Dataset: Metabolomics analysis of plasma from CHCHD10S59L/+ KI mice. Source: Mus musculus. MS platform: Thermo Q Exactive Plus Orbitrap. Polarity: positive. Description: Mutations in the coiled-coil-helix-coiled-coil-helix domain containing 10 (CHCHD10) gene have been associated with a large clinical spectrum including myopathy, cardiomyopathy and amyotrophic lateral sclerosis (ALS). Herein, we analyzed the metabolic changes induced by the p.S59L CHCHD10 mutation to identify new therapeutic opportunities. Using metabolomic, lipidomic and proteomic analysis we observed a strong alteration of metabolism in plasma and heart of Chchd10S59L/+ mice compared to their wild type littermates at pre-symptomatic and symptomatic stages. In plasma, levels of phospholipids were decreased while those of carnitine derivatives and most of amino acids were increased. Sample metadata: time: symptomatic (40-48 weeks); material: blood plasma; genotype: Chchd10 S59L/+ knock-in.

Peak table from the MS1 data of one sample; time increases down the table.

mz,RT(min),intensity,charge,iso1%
764.643,1.11,7.9e5,-,-
577.521,1.11,7.7e5,1,47
162.055,1.11,7.0e5,-,-
794.617,1.11,6.4e5,1,61
141.070,1.11,6.2e5,-,-
615.501,1.11,5.5e5,1,46
416.269,1.11,5.4e5,-,-
785.578,1.11,5.4e5,-,-
397.384,1.11,5.2e5,-,-
722.594,1.11,5.1e5,-,-
605.479,1.11,5.1e5,-,-
259.243,1.11,4.8e5,-,-
337.274,1.11,4.6e5,-,-
589.484,1.11,4.4e5,-,-
329.176,1.11,4.4e5,-,-
708.580,1.11,4.4e5,1,40
762.594,1.11,4.1e5,1,57
603.536,1.11,4.1e5,-,-
790.622,1.11,4.1e5,1,64
794.653,1.11,4.0e5,-,-
748.612,1.11,3.9e5,1,49
384.371,1.11,3.8e5,-,-
185.133,1.11,3.7e5,-,-
750.592,1.11,3.6e5,-,-
805.641,1.11,3.6e5,-,-
724.539,1.11,3.6e5,1,70
242.012,1.11,3.5e5,-,-
782.653,1.11,3.5e5,-,-
746.596,1.11,3.3e5,-,-
339.197,1.11,3.3e5,-,-
591.501,1.11,3.1e5,-,-
283.207,1.11,3.0e5,-,-
702.216,1.11,2.9e5,3,142
734.571,1.11,2.8e5,-,-
215.085,1.11,2.8e5,-,-
808.632,1.11,2.7e5,-,-
786.629,1.11,2.7e5,-,-
719.564,1.12,2.1e6,1,44
632.397,1.12,2.0e6,1,44
869.377,1.12,1.9e6,-,-
315.196,1.12,1.9e6,1,26
279.196,1.12,1.3e6,1,22
714.606,1.12,1.2e6,1,47
712.591,1.12,1.0e6,1,58
636.558,1.12,9.5e5,1,51
631.496,1.12,7.6e5,1,32
695.563,1.12,7.5e5,-,-
717.548,1.12,6.4e5,-,-
219.211,1.12,6.0e5,-,-
801.553,1.12,5.7e5,1,75
339.290,1.12,5.7e5,-,-
638.574,1.12,4.6e5,-,-
766.622,1.12,4.4e5,-,-
743.563,1.12,4.0e5,-,-
766.562,1.12,3.8e5,-,-
628.197,1.12,3.5e5,-,-
217.196,1.12,3.5e5,-,-
652.554,1.12,3.3e5,-,-
781.641,1.12,3.3e5,-,-
675.537,1.12,2.9e5,-,-
629.479,1.12,2.9e5,-,-
816.638,1.12,2.8e5,-,-
297.234,1.12,2.8e5,-,-
573.489,1.12,2.7e5,-,-
708.543,1.12,2.6e5,-,-
738.606,1.12,1.7e6,1,48
770.594,1.12,1.2e6,1,51
219.175,1.12,1.0e6,-,-
666.533,1.12,7.6e5,1,56
634.543,1.12,7.5e5,1,41
786.590,1.12,6.4e5,1,53
722.609,1.12,6.3e5,-,-
215.180,1.12,5.5e5,-,-
610.543,1.12,5.0e5,-,-
685.559,1.12,4.7e5,1,67
241.196,1.12,4.1e5,-,-
381.353,1.12,3.0e5,-,-
761.593,1.12,2.8e5,-,-
752.584,1.13,1.1e6,1,52
638.339,1.13,1.0e6,1,39
784.576,1.13,8.6e5,-,-
733.543,1.13,8.2e5,-,-
703.568,1.13,7.9e5,-,-
680.482,1.13,7.8e5,1,46
701.553,1.13,7.1e5,-,-
633.511,1.13,6.1e5,-,-
229.196,1.13,4.5e5,-,-
617.516,1.13,3.9e5,-,-
750.566,1.13,3.8e5,-,-
806.617,1.13,3.8e5,-,-
554.459,1.13,3.6e5,-,-
223.133,1.13,3.4e5,-,-
205.196,1.13,3.4e5,-,-
203.144,1.13,3.4e5,-,-
590.485,1.13,3.1e5,-,-
680.512,1.13,2.7e5,-,-
626.538,1.13,2.7e5,-,-
664.459,1.13,1.4e6,1,33
621.312,1.13,1.3e6,1,40
682.366,1.13,1.2e6,1,42
347.186,1.13,1.1e6,1,25
331.191,1.13,1.1e6,-,-
640.518,1.13,7.6e5,1,47
648.392,1.13,7.4e5,-,-
257.227,1.13,7.2e5,-,-
205.123,1.13,7.1e5,-,-
661.558,1.13,6.0e5,-,-
668.548,1.13,5.8e5,1,40
642.533,1.13,5.2e5,-,-
313.275,1.13,5.1e5,-,-
607.496,1.13,5.0e5,-,-
721.577,1.13,5.0e5,-,-
371.102,1.13,4.8e5,-,-
363.182,1.13,4.3e5,-,-
297.186,1.13,3.8e5,-,-
664.517,1.13,3.7e5,-,-
325.202,1.13,3.6e5,-,-
800.570,1.13,3.4e5,-,-
710.558,1.13,3.3e5,-,-
606.480,1.13,3.3e5,-,-
273.258,1.13,3.3e5,-,-
244.215,1.13,2.6e5,-,-
778.597,1.14,6.1e5,1,45
576.468,1.14,4.1e5,-,-
751.553,1.14,4.0e5,-,-
735.556,1.14,4.0e5,-,-
287.274,1.14,4.0e5,-,-
728.584,1.14,3.7e5,-,-
148.120,1.14,3.5e5,-,-
337.238,1.14,3.1e5,-,-
223.064,1.14,2.7e5,-,-
365.197,1.14,1.0e6,-,-
183.102,1.14,4.3e5,-,-
392.289,1.14,3.6e5,-,-
305.176,1.14,3.1e5,-,-
209.118,1.14,2.9e5,-,-
353.233,1.14,7.5e5,-,-
375.218,1.14,7.1e5,-,-
704.572,1.14,4.0e5,-,-
313.181,1.14,3.9e5,-,-
431.180,1.15,2.1e6,-,-
349.202,1.15,1.7e6,-,-
460.296,1.15,1.3e6,1,29
408.370,1.15,5.9e5,-,-
177.091,1.15,5.2e5,-,-
337.025,1.15,4.7e5,-,-
734.545,1.15,3.9e5,-,-
718.550,1.15,3.4e5,-,-
245.227,1.15,3.0e5,-,-
345.171,1.15,2.8e5,-,-
149.024,1.15,1.8e6,-,-
419.317,1.15,1.5e6,1,24
484.307,1.15,1.5e6,-,-
544.365,1.15,1.4e6,1,41
165.091,1.15,1.3e6,-,-
391.285,1.15,1.3e6,-,-
363.312,1.15,1.2e6,-,-
379.249,1.15,7.8e5,-,-
369.228,1.15,5.7e5,-,-
201.164,1.15,5.5e5,-,-
425.306,1.15,4.4e5,-,-
383.208,1.15,4.1e5,-,-
233.118,1.15,3.8e5,-,-
439.322,1.15,3.3e5,-,-
465.266,1.15,2.8e5,-,-
525.322,1.15,2.8e5,-,-
366.201,1.15,2.7e5,-,-
380.338,1.16,1.5e6,1,23
172.116,1.16,8.2e5,-,-
430.289,1.16,7.1e5,-,-
513.286,1.16,7.0e5,-,-
403.234,1.16,6.7e5,-,-
395.244,1.16,5.7e5,-,-
461.400,1.16,5.0e5,-,-
574.449,1.16,4.5e5,-,-
598.485,1.16,4.2e5,-,-
389.197,1.16,4.0e5,-,-
381.316,1.16,3.4e5,-,-
219.102,1.16,2.8e5,-,-
181.086,1.16,2.7e5,-,-
640.317,1.16,2.7e5,-,-
383.234,1.16,1.4e6,-,-
187.112,1.16,6.2e5,-,-
463.379,1.16,5.9e5,-,-
191.107,1.16,5.9e5,-,-
104.071,1.16,3.0e5,-,-
626.480,1.16,2.9e5,-,-
103.055,1.17,1.5e6,-,-
326.233,1.17,1.3e6,-,-
694.581,1.17,7.4e5,1,42
97.029,1.17,5.1e5,-,-
381.192,1.17,3.7e5,-,-
190.123,1.17,3.3e5,-,-
169.101,1.17,3.0e5,-,-
176.107,1.17,1.7e6,-,-
452.395,1.17,1.0e6,-,-
435.396,1.17,6.1e5,-,-
488.326,1.17,5.5e5,-,-
500.302,1.17,5.0e5,-,-
223.170,1.17,4.8e5,-,-
317.176,1.17,4.7e5,-,-
73.029,1.17,3.6e5,-,-
478.463,1.18,1.9e6,1,32
333.171,1.18,1.5e6,-,-
399.327,1.18,1.0e6,1,29
85.065,1.18,1.0e6,-,-
376.249,1.18,9.3e5,-,-
143.086,1.18,6.8e5,-,-
217.159,1.18,6.1e5,-,-
81.034,1.18,5.5e5,-,-
321.243,1.18,5.3e5,-,-
485.569,1.18,5.2e5,-,-
285.222,1.18,5.0e5,-,-
251.128,1.18,3.2e5,-,-
169.086,1.18,1.8e6,-,-
217.123,1.18,1.8e6,-,-
638.517,1.18,1.5e6,1,56
163.076,1.18,1.4e6,-,-
327.232,1.18,1.3e6,-,-
129.070,1.18,1.0e6,-,-
247.134,1.18,9.3e5,-,-
280.236,1.18,8.1e5,-,-
85.029,1.18,7.6e5,-,-
249.113,1.18,6.0e5,-,-
206.154,1.18,5.8e5,-,-
187.149,1.18,5.2e5,-,-
308.223,1.18,4.9e5,-,-
386.351,1.18,4.9e5,-,-
249.185,1.18,4.4e5,-,-
407.338,1.18,3.3e5,-,-
137.060,1.18,3.0e5,-,-
238.144,1.18,2.0e6,-,-
125.096,1.18,1.9e6,-,-
235.133,1.18,1.7e6,-,-
235.170,1.18,1.3e6,-,-
366.374,1.18,1.2e6,-,-
624.501,1.18,1.2e6,1,39
340.264,1.18,1.2e6,-,-
104.063,1.18,1.1e6,-,-
187.097,1.18,1.0e6,-,-
359.223,1.18,1.0e6,-,-
207.123,1.18,9.3e5,-,-
207.138,1.18,8.4e5,-,-
234.149,1.18,8.1e5,-,-
139.076,1.18,7.0e5,-,-
464.448,1.18,6.9e5,-,-
263.201,1.18,6.9e5,-,-
229.123,1.18,6.4e5,-,-
321.207,1.18,5.7e5,-,-
161.096,1.18,5.4e5,-,-
396.422,1.18,5.4e5,-,-
167.071,1.18,5.3e5,-,-
509.505,1.18,5.2e5,-,-
281.191,1.18,4.8e5,-,-
185.133,1.18,4.3e5,-,-
368.390,1.19,1.8e6,-,-
325.238,1.19,1.7e6,-,-
499.270,1.19,1.6e6,1,36
307.227,1.19,1.4e6,-,-
341.212,1.19,1.0e6,-,-
354.265,1.19,9.0e5,-,-
450.431,1.19,8.8e5,-,-
221.118,1.19,8.2e5,-,-
361.332,1.19,8.2e5,-,-
129.091,1.19,8.0e5,-,-
213.149,1.19,7.9e5,-,-
251.201,1.19,7.1e5,-,-
440.229,1.19,6.7e5,-,-
171.117,1.19,6.5e5,-,-
325.217,1.19,6.2e5,-,-
303.196,1.19,6.0e5,-,-
395.223,1.19,5.8e5,-,-
199.112,1.19,5.8e5,-,-
301.181,1.19,5.7e5,-,-
179.107,1.19,5.7e5,-,-
399.194,1.19,5.5e5,-,-
652.495,1.19,5.0e5,-,-
293.175,1.19,4.9e5,-,-
69.034,1.19,4.8e5,-,-
485.004,1.19,4.8e5,-,-
394.405,1.19,4.2e5,-,-
201.128,1.19,3.7e5,-,-
354.374,1.19,2.1e6,1,25
395.294,1.19,1.8e6,-,-
408.239,1.19,1.3e6,-,-
309.207,1.19,1.2e6,-,-
384.239,1.19,1.2e6,-,-
328.249,1.19,1.1e6,-,-
321.316,1.19,1.0e6,-,-
543.345,1.19,9.0e5,1,46
422.322,1.19,8.6e5,-,-
83.086,1.19,6.6e5,-,-
352.358,1.19,6.1e5,-,-
424.234,1.19,5.1e5,-,-
302.221,1.19,4.9e5,-,-
259.170,1.19,4.9e5,-,-
391.213,1.19,4.8e5,-,-
436.416,1.19,3.8e5,-,-
440.411,1.19,3.6e5,-,-
523.248,1.20,1.2e6,1,39
167.107,1.20,5.2e5,-,-
269.212,1.20,5.0e5,-,-
289.180,1.20,4.9e5,-,-
355.192,1.20,3.5e5,-,-
507.273,1.20,2.1e6,1,50
254.212,1.20,9.8e5,-,-
413.245,1.20,8.5e5,-,-
246.106,1.20,6.4e5,-,-
386.210,1.20,4.8e5,-,-
193.086,1.20,3.6e5,-,-
298.312,1.21,1.7e6,-,-
447.275,1.21,9.6e5,-,-
400.234,1.21,8.7e5,-,-
277.181,1.21,8.3e5,-,-
420.385,1.21,6.3e5,-,-
233.154,1.21,6.2e5,-,-
330.265,1.21,1.3e6,-,-
299.201,1.21,9.9e5,-,-
366.228,1.21,9.1e5,-,-
516.297,1.21,7.2e5,-,-
181.159,1.22,1.9e6,-,-
249.170,1.22,1.8e6,-,-
225.149,1.22,1.5e6,-,-
385.348,1.22,1.4e6,-,-
369.183,1.22,1.2e6,-,-
392.244,1.22,1.0e6,-,-
394.369,1.22,1.0e6,-,-
86.061,1.22,1.0e6,-,-
296.295,1.22,1.0e6,-,-
417.337,1.22,8.7e5,-,-
353.270,1.22,2.0e6,-,-
72.045,1.22,1.8e6,-,-
100.076,1.22,1.8e6,-,-
157.102,1.22,1.7e6,-,-
380.353,1.22,1.6e6,-,-
367.213,1.22,1.4e6,-,-
214.181,1.22,1.4e6,-,-
422.364,1.22,1.4e6,-,-
80.050,1.22,1.3e6,-,-
407.303,1.22,1.3e6,-,-
368.353,1.22,1.3e6,-,-
368.244,1.22,1.3e6,-,-
240.097,1.22,1.2e6,-,-
209.191,1.22,1.1e6,-,-
415.324,1.22,9.3e5,-,-
71.085,1.22,9.2e5,-,-
112.076,1.22,8.7e5,-,-
151.076,1.22,8.3e5,-,-
227.165,1.22,7.9e5,-,-
496.422,1.22,7.5e5,-,-
715.585,1.22,7.5e5,-,-
65.039,1.22,7.0e5,-,-
70.695,1.22,5.4e5,-,-
131.086,1.22,2.0e6,-,-
83.050,1.22,1.4e6,-,-
177.164,1.22,1.3e6,-,-
366.338,1.22,1.2e6,-,-
136.121,1.22,9.9e5,-,-
99.081,1.22,9.6e5,-,-
255.160,1.22,8.2e5,-,-
356.317,1.22,7.6e5,-,-
59.037,1.23,1.7e6,-,-
370.333,1.23,1.6e6,-,-
137.133,1.23,1.5e6,-,-
452.375,1.23,1.2e6,-,-
95.050,1.23,1.0e6,-,-
110.097,1.23,1.0e6,-,-
195.175,1.23,9.9e5,-,-
237.149,1.23,9.2e5,-,-
111.045,1.23,8.5e5,-,-
148.120,1.23,7.7e5,-,-
468.391,1.23,1.9e6,-,-
351.254,1.23,1.7e6,-,-
325.322,1.23,1.3e6,-,-
338.307,1.23,1.2e6,-,-
613.547,1.23,1.2e6,-,-
373.202,1.23,1.2e6,-,-
585.521,1.23,9.1e5,-,-
121.065,1.23,9.0e5,-,-
71.086,1.24,2.0e6,-,-
141.091,1.24,1.8e6,-,-
716.452,1.24,1.8e6,-,-
160.134,1.24,1.7e6,-,-
609.522,1.24,1.7e6,-,-
71.050,1.24,1.6e6,-,-
432.239,1.24,1.5e6,-,-
211.157,1.24,1.5e6,-,-
487.311,1.24,1.2e6,-,-
59.036,1.24,1.0e6,-,-
657.507,1.24,8.6e5,-,-
133.065,1.24,6.2e5,-,-
246.230,1.24,2.0e6,-,-
85.066,1.24,1.8e6,-,-
366.301,1.24,1.7e6,-,-
350.306,1.24,1.4e6,-,-
210.186,1.24,1.3e6,-,-
143.107,1.24,1.3e6,-,-
404.221,1.24,1.1e6,-,-
535.520,1.24,1.0e6,-,-
211.145,1.24,6.3e5,-,-
